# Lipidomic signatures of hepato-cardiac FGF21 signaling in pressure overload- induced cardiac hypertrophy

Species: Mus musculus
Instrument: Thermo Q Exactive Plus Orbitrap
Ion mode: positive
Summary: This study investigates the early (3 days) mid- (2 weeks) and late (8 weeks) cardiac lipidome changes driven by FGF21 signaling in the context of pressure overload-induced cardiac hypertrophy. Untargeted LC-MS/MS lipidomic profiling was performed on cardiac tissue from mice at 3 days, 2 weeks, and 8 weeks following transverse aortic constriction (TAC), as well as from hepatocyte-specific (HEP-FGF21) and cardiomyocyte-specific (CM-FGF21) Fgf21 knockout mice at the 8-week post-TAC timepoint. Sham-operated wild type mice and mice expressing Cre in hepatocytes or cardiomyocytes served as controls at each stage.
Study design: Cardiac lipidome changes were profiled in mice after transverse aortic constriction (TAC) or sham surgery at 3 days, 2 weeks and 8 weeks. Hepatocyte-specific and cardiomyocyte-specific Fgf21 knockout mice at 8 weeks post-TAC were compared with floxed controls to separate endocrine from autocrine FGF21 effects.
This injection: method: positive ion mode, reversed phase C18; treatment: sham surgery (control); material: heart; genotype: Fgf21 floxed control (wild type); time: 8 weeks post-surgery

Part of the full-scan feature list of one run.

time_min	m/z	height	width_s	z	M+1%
2.77	263.1946	3.9e5	26	-	-
2.81	279.1815	5.0e5	67	-	-
2.93	152.0708	3.9e5	17	-	-
2.93	257.1496	3.5e5	10	-	-
3.03	160.0970	3.3e5	11	-	-
3.09	557.3990	6.6e5	209	-	-
3.09	193.0973	4.6e5	89	-	-
3.09	661.4933	4.4e5	28	-	-
3.12	158.1370	4.2e5	28	-	-
3.12	880.6217	3.8e5	23	-	-
3.15	319.2493	4.4e5	11	-	-
3.15	705.5198	3.8e5	15	-	-
3.18	307.2128	3.9e5	24	-	-
3.21	543.3835	4.7e5	88	-	-
3.21	285.3344	4.5e5	98	-	-
3.21	202.1803	3.9e5	28	-	-
3.31	701.6200	1.1e6	88	-	-
3.31	681.6512	9.3e5	86	-	-
3.31	340.3938	5.8e5	160	-	-
3.31	161.1156	5.3e5	288	-	-
3.31	193.1531	3.9e5	13	-	-
3.31	151.1120	3.8e5	35	-	-
3.31	180.1578	3.7e5	34	-	-
3.34	236.1866	8.1e5	93	-	-
3.34	170.1371	5.1e5	85	-	-
3.34	293.1859	4.7e5	227	-	-
3.37	223.1556	4.4e5	26	-	-
3.37	186.1279	4.4e5	32	-	-
3.40	228.1497	4.2e5	85	-	-
3.40	284.1968	4.1e5	20	-	-
3.43	296.2331	5.8e5	324	-	-
3.49	238.1074	4.7e5	288	-	-
3.49	245.1761	4.3e5	15	-	-
3.49	256.1656	3.7e5	11	-	-
3.52	320.2809	4.6e5	78	-	-
3.52	617.4674	4.0e5	23	-	-
3.52	257.1495	3.6e5	24	-	-
3.55	198.1967	4.4e5	11	-	-
3.55	310.2238	3.8e5	37	-	-
3.62	320.2445	6.3e5	233	-	-
3.62	331.2492	4.3e5	39	-	-
3.62	249.2154	3.6e5	11	-	-
3.68	233.1287	4.1e5	41	-	-
3.74	221.2014	4.3e5	19	-	-
3.74	152.0708	4.3e5	30	-	-
3.77	702.6234	6.0e5	67	-	-
3.77	263.1947	4.7e5	24	-	-
3.77	236.2121	4.5e5	24	-	-
3.77	242.1500	4.1e5	37	-	-
3.77	188.1647	4.0e5	21	-	-
3.77	308.1968	3.9e5	45	-	-
3.77	705.5196	3.9e5	17	-	-
3.80	224.1869	4.6e5	110	-	-
3.80	268.2382	4.5e5	63	-	-
3.80	202.1803	4.3e5	39	-	-
3.83	321.2761	5.5e5	159	-	-
3.83	265.2101	4.9e5	52	-	-
3.83	275.1754	4.4e5	73	-	-
3.83	331.2492	4.2e5	11	-	-
3.83	280.2383	4.0e5	35	-	-
3.83	193.1611	4.0e5	69	-	-
3.90	171.1130	5.4e5	137	-	-
3.90	243.1856	5.0e5	77	-	-
3.90	218.1542	4.7e5	114	-	-
3.90	181.1449	4.6e5	10	-	-
3.90	817.7235	4.5e5	50	-	-
3.90	267.2291	4.4e5	17	-	-
3.90	307.2128	4.4e5	39	-	-
3.90	193.0973	4.4e5	41	-	-
3.90	279.1815	3.9e5	11	-	-
3.93	212.1476	4.7e5	229	-	-
3.99	157.0973	3.7e5	21	-	-
4.02	802.5394	8.8e5	7	-	-
4.02	162.1110	5.3e5	241	-	-
4.05	319.2605	3.6e5	7	-	-
4.08	211.1555	4.7e5	50	-	-
4.08	198.1968	4.2e5	12	-	-
4.11	236.2122	4.3e5	11	-	-
4.11	272.1969	4.0e5	21	-	-
4.15	178.1076	5.0e5	121	-	-
4.18	369.4284	6.9e5	203	-	-
4.18	228.1497	4.5e5	63	-	-
4.21	265.2101	4.9e5	15	-	-
4.21	221.2014	3.7e5	13	-	-
4.24	239.1583	5.2e5	26	-	-
4.24	230.1864	4.7e5	39	-	-
4.24	170.1290	4.4e5	30	-	-
4.24	181.1449	4.2e5	25	-	-
4.24	262.2027	3.9e5	15	-	-
4.27	189.1025	3.6e5	11	-	-
4.33	285.2365	5.6e5	263	-	-
4.33	188.1647	4.5e5	23	-	-
4.36	152.0709	4.5e5	15	-	-
4.39	317.2336	5.0e5	188	-	-
4.39	321.2537	4.9e5	45	-	-
4.39	170.1371	4.4e5	54	-	-
4.39	193.1612	4.2e5	25	-	-
4.43	754.5391	9.3e5	9	-	-
4.43	253.2103	5.6e5	231	-	-
4.46	661.4937	4.0e5	17	-	-
4.49	162.1126	7.6e5	241	-	-
4.49	309.2172	5.8e5	254	-	-
4.49	880.6219	3.9e5	11	-	-
4.52	275.1866	5.1e5	49	-	-
4.52	331.2492	4.6e5	34	-	-
4.52	265.1659	4.6e5	37	-	-
4.55	830.5713	8.4e5	7	-	-
4.55	322.2125	5.6e5	286	-	-
4.55	151.1120	3.8e5	20	-	-
4.58	293.2446	5.1e5	62	-	-
4.58	157.0973	4.3e5	15	-	-
4.58	705.5199	3.9e5	21	-	-
4.64	304.2019	5.0e5	135	-	-
4.64	162.1028	4.3e5	26	-	-
4.64	279.1816	4.3e5	28	-	-
4.67	284.1968	4.9e5	17	-	-
4.67	223.1555	4.7e5	71	-	-
4.67	307.2127	4.6e5	40	-	-
4.71	272.2120	4.4e5	34	-	-
4.71	259.1653	3.9e5	45	-	-
4.74	826.5370	9.9e5	9	-	-
4.74	243.1857	4.9e5	17	-	-
4.74	245.1942	4.8e5	15	-	-
4.74	236.2121	4.5e5	32	-	-
4.74	239.1583	4.5e5	11	-	-
4.77	236.1866	8.0e5	34	-	-
4.77	836.5952	5.9e5	241	-	-
4.77	208.1527	5.3e5	235	-	-
4.77	268.2382	4.9e5	20	-	-
4.77	241.1659	4.7e5	15	-	-
4.77	180.1578	4.3e5	67	-	-
4.77	252.1787	4.2e5	32	-	-
4.80	864.5908	1.1e6	7	1	68
4.80	152.1265	4.6e5	205	-	-
4.83	265.2101	4.6e5	22	-	-
4.99	888.6234	5.9e5	8	-	-
4.99	1057.7332	5.2e5	8	-	-
5.05	268.2381	4.4e5	11	-	-
5.05	279.1815	4.2e5	21	-	-
5.05	213.1234	4.2e5	11	-	-
5.12	267.2178	1.4e6	51	-	-
5.12	294.1811	5.5e5	41	-	-
5.12	200.1838	4.8e5	32	-	-
5.12	320.2445	4.4e5	9	-	-
5.12	178.1075	4.3e5	7	-	-
5.12	275.1753	4.1e5	15	-	-
5.14	256.1908	5.1e5	135	-	-
5.14	285.3344	5.0e5	91	-	-
5.14	321.2536	4.5e5	23	-	-
5.14	252.1819	4.3e5	13	-	-
5.21	937.6284	1.2e6	8	-	-
5.21	617.4670	4.3e5	17	-	-
5.24	623.5039	1.4e6	8	-	-
5.24	218.1542	5.4e5	46	-	-
5.24	223.1553	4.7e5	24	-	-
5.27	800.7255	7.7e5	38	-	-
5.31	828.5527	1.0e6	7	-	-
5.31	293.1971	5.3e5	66	-	-
5.31	304.2383	5.1e5	47	-	-
5.34	649.5204	6.0e5	7	-	-
5.34	262.1994	5.1e5	243	-	-
5.37	719.5708	1.1e6	7	-	-
5.37	963.6446	7.3e5	7	-	-
5.40	231.1857	1.2e6	51	-	-
5.40	347.2917	6.7e5	82	-	-
5.40	283.2015	4.9e5	51	-	-
5.40	283.2379	4.3e5	58	-	-
5.40	163.0868	4.2e5	15	-	-
5.43	319.2492	5.2e5	24	-	-
5.43	159.1129	5.0e5	30	-	-
5.43	261.2424	4.7e5	42	-	-
5.46	747.5175	1.3e6	15	-	-
5.46	183.1573	5.1e5	199	-	-
5.46	268.2382	3.8e5	9	-	-
5.49	294.2651	5.9e5	271	-	-
5.49	187.1232	4.7e5	15	-	-
5.49	321.2535	4.4e5	21	-	-
5.52	178.1076	4.2e5	13	-	-
5.55	282.1811	1.1e6	49	-	-
5.55	201.1388	5.9e5	164	-	-
5.55	280.1655	5.0e5	39	-	-
5.55	275.1866	4.9e5	15	-	-
5.55	253.2103	4.7e5	32	-	-
5.59	746.5130	1.4e6	9	-	-
5.59	601.5199	6.5e5	8	-	-
5.59	244.2019	5.7e5	41	-	-
5.59	213.1235	4.6e5	20	-	-
5.62	208.1334	1.4e6	45	-	-
5.62	788.5598	1.0e6	11	-	-
5.62	880.6218	6.2e5	30	-	-
5.62	162.1123	5.5e5	21	-	-
5.62	262.1994	4.9e5	25	-	-
5.62	290.1862	4.8e5	28	-	-
5.62	281.2222	4.7e5	47	-	-
5.62	243.1856	4.5e5	34	-	-
5.62	317.2335	4.4e5	58	-	-
5.62	228.1497	4.4e5	13	-	-
5.65	255.1814	5.9e5	43	-	-
5.65	293.2446	4.5e5	21	-	-
5.65	236.1837	4.4e5	15	-	-
5.65	230.1864	4.1e5	17	-	-
5.68	177.1237	1.3e6	47	-	-
5.68	245.1941	5.1e5	70	-	-
5.68	171.1129	4.4e5	27	-	-
5.71	792.5700	6.2e5	15	-	-
5.71	303.2542	6.0e5	275	-	-
5.71	289.2022	5.4e5	28	-	-
5.71	309.2172	4.4e5	11	-	-
5.80	226.1202	1.1e6	10	-	-
5.84	201.7639	8.4e5	10	-	-
5.84	166.0629	6.6e5	8	-	-
5.87	807.3192	5.9e5	8	-	-
5.90	764.5593	8.6e5	14	-	-
5.90	864.6238	6.2e5	13	-	-
5.90	1058.7287	6.0e5	12	-	-
5.94	829.5558	1.1e6	23	-	-
5.94	385.2738	8.9e5	9	-	-
5.94	1033.7335	5.2e5	15	-	-
5.94	1027.7231	5.2e5	19	-	-
5.94	686.6290	5.0e5	13	-	-
5.94	284.2121	3.2e5	12	-	-
5.97	170.1653	4.3e5	19	-	-
6.03	338.3416	4.3e5	21	-	-
6.03	276.1706	4.1e5	19	-	-
6.06	854.5669	1.2e6	10	1	55
6.06	213.1679	4.9e5	66	-	-
6.10	748.5434	9.6e5	23	-	-
6.10	278.2055	6.5e5	21	-	-
6.10	271.2016	6.0e5	21	-	-
6.10	275.2117	4.7e5	21	-	-
6.10	220.1527	4.4e5	21	-	-
6.10	285.3344	4.1e5	51	-	-
6.13	177.1236	9.0e5	25	-	-
6.13	800.7254	7.9e5	87	1	56
6.13	205.1530	6.8e5	23	-	-
6.13	176.0708	5.8e5	25	-	-
6.13	227.1391	5.7e5	15	-	-
6.13	266.1974	5.4e5	29	-	-
6.13	154.1421	4.9e5	16	-	-
6.13	253.2386	4.9e5	19	-	-
6.13	250.1550	4.8e5	19	-	-
6.13	319.2492	4.8e5	15	-	-
6.13	224.1838	4.7e5	17	-	-
6.13	340.3937	4.7e5	52	-	-
6.13	309.2171	4.6e5	10	-	-
6.13	265.1546	4.6e5	37	-	-
6.13	281.2223	4.2e5	29	-	-
6.13	294.1811	4.2e5	21	-	-
6.16	651.5357	1.5e6	20	1	43
6.16	169.1417	1.0e6	39	-	-
6.16	191.1394	8.4e5	25	-	-
6.16	193.1450	5.4e5	83	-	-
6.16	157.1700	5.1e5	39	-	-
6.16	266.1386	5.1e5	21	-	-
6.16	200.1395	4.8e5	28	-	-
6.16	185.2013	4.7e5	17	-	-
6.16	302.2226	4.6e5	14	-	-
6.16	262.2003	4.6e5	14	-	-
6.16	243.1856	4.4e5	29	-	-
6.16	201.1235	4.0e5	33	-	-
6.16	321.2760	3.9e5	21	-	-
6.19	786.5042	6.6e5	10	-	-
6.19	269.1971	5.6e5	19	-	-
6.19	792.7163	5.1e5	10	-	-
6.19	162.1123	5.1e5	10	-	-
6.19	216.1496	5.0e5	17	-	-
6.19	290.1862	4.8e5	16	-	-
6.19	242.2055	4.5e5	23	-	-
6.26	233.1285	3.5e5	12	-	-
6.29	879.6027	8.6e5	8	-	-
6.29	840.6228	6.4e5	8	-	-
6.29	804.5528	5.7e5	16	-	-
6.29	1003.7225	3.9e5	8	-	-
6.32	685.6252	9.3e5	81	-	-
6.36	768.5936	9.8e5	12	-	-
6.39	702.6238	4.7e5	25	-	-
6.42	686.6291	6.0e5	23	-	-
6.42	150.1027	3.7e5	20	-	-
6.52	226.1203	5.2e5	24	-	-
6.55	339.2893	4.3e5	12	-	-
6.58	780.5534	1.2e6	12	1	50
6.65	170.1370	4.7e5	29	-	-
6.65	245.1941	4.5e5	23	-	-
6.68	293.1858	4.0e5	16	-	-
6.71	208.1527	4.2e5	21	-	-
6.71	283.2016	3.5e5	19	-	-
6.75	180.1132	4.1e5	26	-	-
6.78	850.5606	9.8e5	11	-	-
6.78	909.6340	8.1e5	8	-	-
6.78	250.1550	4.6e5	27	-	-
6.78	152.1435	4.3e5	29	-	-
6.81	162.1122	4.6e5	31	-	-
6.84	396.3321	4.6e5	13	-	-
6.87	233.1842	1.4e6	79	-	-
6.87	814.5729	8.7e5	7	-	-
6.87	320.2445	4.2e5	23	-	-
6.90	625.5199	1.0e6	8	-	-
6.90	788.5449	9.9e5	15	-	-
6.90	242.2055	5.2e5	13	-	-
6.90	249.1791	5.0e5	19	-	-
6.93	265.1910	1.2e6	67	-	-
6.93	177.1236	9.7e5	35	-	-
6.93	788.5223	7.0e5	8	-	-
6.93	303.2543	5.4e5	102	-	-
6.93	309.2171	4.5e5	37	-	-
6.93	322.2125	4.4e5	11	-	-
6.93	265.1547	4.2e5	21	-	-
6.97	176.0709	6.0e5	67	-	-
6.97	271.2016	5.1e5	41	-	-
6.97	170.1653	5.0e5	46	-	-
7.00	261.2154	5.1e5	72	-	-
7.03	244.1809	1.3e6	106	-	-
7.03	277.2274	1.1e6	65	-	-
7.03	369.4284	6.4e5	98	-	-
7.07	692.5600	1.4e6	13	-	-
7.07	604.5389	1.2e6	23	-	-
7.07	253.2273	6.0e5	67	-	-
7.10	770.5105	1.3e6	13	1	50
7.10	876.6599	6.4e5	7	-	-
7.13	860.6176	1.4e6	13	1	54
7.13	245.1649	1.3e6	67	-	-
7.13	816.7196	1.1e6	57	1	50
7.13	200.1396	7.7e5	51	-	-
7.13	225.1234	5.2e5	45	-	-
7.16	259.1805	1.1e6	63	-	-
7.16	271.1652	5.7e5	79	-	-
7.16	208.1527	5.0e5	46	-	-
7.16	256.1908	4.4e5	75	-	-
7.19	294.2175	9.9e5	63	-	-
7.19	296.1968	9.7e5	59	-	-
7.19	236.1869	8.9e5	59	-	-
7.19	261.2424	5.5e5	69	-	-
7.19	162.1124	5.0e5	29	-	-
7.22	166.1340	1.3e6	67	-	-
7.22	178.1228	1.2e6	67	-	-
7.22	195.1858	1.2e6	67	-	-
7.22	301.2386	1.0e6	77	-	-
7.22	297.2172	9.5e5	67	-	-
7.22	204.1385	6.1e5	67	-	-
7.22	314.2226	5.7e5	79	-	-
7.22	183.1212	5.7e5	31	-	-
7.22	224.1838	5.3e5	75	-	-
7.22	269.1761	5.2e5	32	-	-
7.22	249.1791	4.9e5	32	-	-
7.22	285.3345	4.7e5	38	-	-
7.22	320.2808	4.7e5	15	-	-
7.25	255.1703	1.4e6	65	-	-
7.25	226.1914	1.4e6	69	-	-
7.25	215.1392	1.4e6	67	-	-
7.25	633.5251	1.4e6	10	-	-
7.25	249.1598	1.4e6	77	-	-
7.25	231.1493	1.2e6	65	-	-
7.25	292.2997	1.1e6	8	-	-
7.25	390.2768	1.1e6	8	-	-
7.25	254.2226	1.1e6	63	-	-
7.25	222.1493	8.9e5	81	-	-
7.25	230.1501	7.7e5	53	-	-
7.25	281.1859	6.8e5	98	-	-
7.25	179.1374	6.3e5	28	-	-
7.25	180.1133	5.2e5	44	-	-
7.25	307.2128	4.7e5	19	-	-
7.25	209.1843	4.2e5	11	-	-
7.28	282.1812	1.2e6	63	-	-
7.28	718.5758	1.1e6	27	-	-
7.28	295.2128	8.3e5	63	-	-
7.28	258.1813	7.7e5	59	-	-
7.28	242.1944	7.3e5	61	-	-
7.28	207.1605	7.0e5	63	-	-
7.32	167.1544	1.1e6	81	-	-
7.32	177.1236	1.0e6	17	-	-
7.32	271.2208	9.7e5	53	-	-
7.32	195.1131	9.7e5	67	-	-
7.32	289.2386	6.6e5	61	-	-
7.32	294.1812	6.1e5	21	-	-
7.32	255.1815	5.7e5	34	-	-
7.32	309.2284	5.4e5	75	-	-
7.32	208.1698	5.4e5	69	-	-
7.32	253.2386	5.0e5	23	-	-
7.32	293.1971	5.0e5	34	-	-
7.35	291.2178	1.3e6	79	-	-
7.35	251.1946	1.1e6	63	-	-
7.35	267.1815	1.1e6	77	-	-
7.35	216.1596	8.3e5	81	-	-
7.35	190.1593	5.7e5	79	-	-
7.35	288.2070	5.5e5	65	-	-
7.35	251.1391	5.5e5	73	-	-
7.35	250.1550	5.5e5	34	-	-
7.35	244.2019	5.3e5	21	-	-
7.35	152.1435	5.2e5	23	-	-
7.35	320.2444	5.0e5	25	-	-
7.35	322.2125	4.9e5	21	-	-
7.35	291.2067	4.8e5	13	-	-
7.35	243.1857	4.7e5	71	-	-
7.38	257.1860	1.5e6	63	-	-
7.38	237.2073	1.4e6	77	-	-
7.38	198.1683	1.3e6	104	-	-
7.38	266.1862	1.3e6	63	-	-
7.38	240.2070	1.2e6	65	-	-
7.38	231.1857	1.2e6	65	-	-
7.38	253.1910	1.1e6	79	-	-
